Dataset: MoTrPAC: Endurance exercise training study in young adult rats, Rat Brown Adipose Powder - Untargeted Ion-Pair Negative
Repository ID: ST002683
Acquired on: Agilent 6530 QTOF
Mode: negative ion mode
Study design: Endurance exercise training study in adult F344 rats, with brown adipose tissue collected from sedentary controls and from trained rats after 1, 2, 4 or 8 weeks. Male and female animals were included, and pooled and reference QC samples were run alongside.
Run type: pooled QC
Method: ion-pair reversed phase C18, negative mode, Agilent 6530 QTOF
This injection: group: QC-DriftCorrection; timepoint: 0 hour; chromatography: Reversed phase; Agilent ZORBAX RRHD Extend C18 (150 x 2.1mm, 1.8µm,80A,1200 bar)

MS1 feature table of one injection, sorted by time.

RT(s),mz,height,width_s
96,989.129,2.0e3,11
96,790.097,2.0e3,15
96,237.986,2.0e3,10
96,665.050,1.9e3,16
96,784.085,1.8e3,15
97,444.032,6.1e3,10
97,466.014,3.4e3,9
97,255.952,2.3e3,12
97,320.075,1.9e3,20
98,303.013,9.7e3,18
98,460.001,3.6e3,9
98,239.938,2.2e3,12
98,385.015,2.1e3,11
98,585.050,2.0e3,10
98,623.002,2.0e3,10
98,748.051,1.9e3,9
98,953.097,1.9e3,14
99,383.097,4.0e3,6
99,400.983,3.3e3,13
99,379.000,2.7e3,12
99,607.032,2.7e3,11
99,298.002,2.5e3,13
99,419.958,2.2e3,12
99,474.139,1.9e3,6
101,319.983,4.7e3,13
101,337.956,2.9e3,9
101,422.964,2.4e3,6
101,477.972,1.9e3,15
102,243.063,3.4e3,6
102,401.986,3.3e3,11
103,269.010,2.6e3,4
103,193.023,2.4e3,8
104,483.988,2.3e3,30
104,469.034,1.9e3,12
104,286.981,1.9e3,10
105,282.053,3.8e3,5
107,328.108,3.7e3,8
107,495.038,3.2e3,7
107,211.002,2.9e3,13
107,408.006,2.7e3,11
107,491.019,1.9e3,10
107,393.048,1.9e3,11
108,395.062,6.2e3,7
108,311.046,3.8e3,9
108,481.990,3.4e3,23
108,566.094,3.3e3,6
108,476.058,2.9e3,9
108,553.049,2.5e3,9
108,415.034,2.5e3,8
108,484.090,2.5e3,5
108,263.985,2.4e3,11
108,482.079,2.3e3,7
108,573.018,2.1e3,9
108,558.062,2.0e3,10
108,483.083,1.9e3,9
108,655.022,1.9e3,8
108,287.963,1.8e3,8
109,477.066,6.2e3,7
109,324.006,4.5e3,9
109,326.002,4.0e3,14
109,312.050,3.9e3,9
109,559.068,3.8e3,8
109,394.053,3.8e3,9
109,570.014,3.7e3,10
109,552.043,3.7e3,11
109,233.022,3.4e3,8
109,413.036,3.1e3,7
109,401.079,3.1e3,7
109,577.042,2.8e3,7
109,295.040,2.7e3,8
109,206.010,2.6e3,19
109,546.023,2.4e3,15
109,653.024,1.9e3,9
109,659.042,1.9e3,8
109,647.998,1.9e3,8
110,388.036,9.5e3,10
110,406.009,6.1e3,9
110,470.040,5.7e3,11
110,488.011,5.3e3,9
110,563.998,3.4e3,10
110,464.020,3.3e3,14
110,286.105,2.3e3,11
110,262.059,2.3e3,5
110,599.965,1.9e3,8
111,646.002,2.9e3,10
111,430.024,2.3e3,9
111,568.012,2.0e3,12
112,605.983,2.0e3,10
114,632.956,2.3e3,18
114,494.941,2.0e3,10
115,143.992,4.2e3,19
115,496.960,2.4e3,7
115,514.953,1.9e3,19
116,223.020,2.6e3,18
116,534.927,2.2e3,13
117,558.968,3.9e3,18
117,516.955,3.7e3,16
117,61.989,2.8e3,18
117,598.958,2.7e3,17
117,374.928,2.0e3,23
